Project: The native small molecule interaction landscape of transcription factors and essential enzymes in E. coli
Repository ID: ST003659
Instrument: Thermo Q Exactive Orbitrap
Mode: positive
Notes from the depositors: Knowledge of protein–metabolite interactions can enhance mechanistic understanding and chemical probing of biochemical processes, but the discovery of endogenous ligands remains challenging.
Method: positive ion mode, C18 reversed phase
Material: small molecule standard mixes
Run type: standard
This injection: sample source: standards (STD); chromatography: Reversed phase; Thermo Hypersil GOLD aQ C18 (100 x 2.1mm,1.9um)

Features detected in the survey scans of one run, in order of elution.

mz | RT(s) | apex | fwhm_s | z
223.931 | 11 | 1.7e5 | 22 | -
496.712 | 11 | 1.5e5 | 17 | -
466.788 | 11 | 1.4e5 | 20 | -
334.808 | 11 | 1.3e5 | 19 | -
263.902 | 11 | 1.2e5 | 20 | -
161.870 | 11 | 1.1e5 | 16 | -
266.878 | 11 | 1.0e5 | 21 | -
494.734 | 11 | 8.6e4 | 20 | -
524.702 | 11 | 6.8e4 | 11 | -
291.897 | 11 | 6.4e4 | 20 | -
317.795 | 11 | 6.1e4 | 12 | -
478.772 | 11 | 6.1e4 | 16 | -
479.730 | 11 | 5.9e4 | 19 | -
570.711 | 11 | 5.9e4 | 22 | -
170.866 | 11 | 5.5e4 | 19 | -
241.909 | 11 | 5.4e4 | 20 | -
244.415 | 11 | 5.4e4 | 18 | -
331.801 | 11 | 5.2e4 | 5 | -
261.881 | 11 | 5.1e4 | 15 | -
642.641 | 11 | 5.1e4 | 9 | -
449.736 | 11 | 4.7e4 | 10 | -
191.873 | 11 | 4.5e4 | 11 | -
156.867 | 11 | 4.4e4 | 16 | -
454.837 | 11 | 4.2e4 | 18 | -
199.869 | 11 | 4.0e4 | 10 | -
285.882 | 11 | 4.0e4 | 8 | -
658.682 | 11 | 3.9e4 | 8 | -
401.801 | 11 | 3.8e4 | 9 | -
309.900 | 11 | 3.6e4 | 21 | -
450.777 | 12 | 2.6e5 | 19 | 1
512.751 | 12 | 2.6e5 | 21 | -
207.876 | 12 | 1.7e5 | 22 | -
464.723 | 12 | 1.6e5 | 14 | -
540.746 | 12 | 1.5e5 | 22 | -
250.894 | 12 | 1.5e5 | 19 | -
465.780 | 12 | 1.2e5 | 21 | -
191.881 | 12 | 1.1e5 | 24 | -
377.806 | 12 | 1.0e5 | 21 | -
502.754 | 12 | 9.8e4 | 22 | -
306.920 | 12 | 9.7e4 | 20 | -
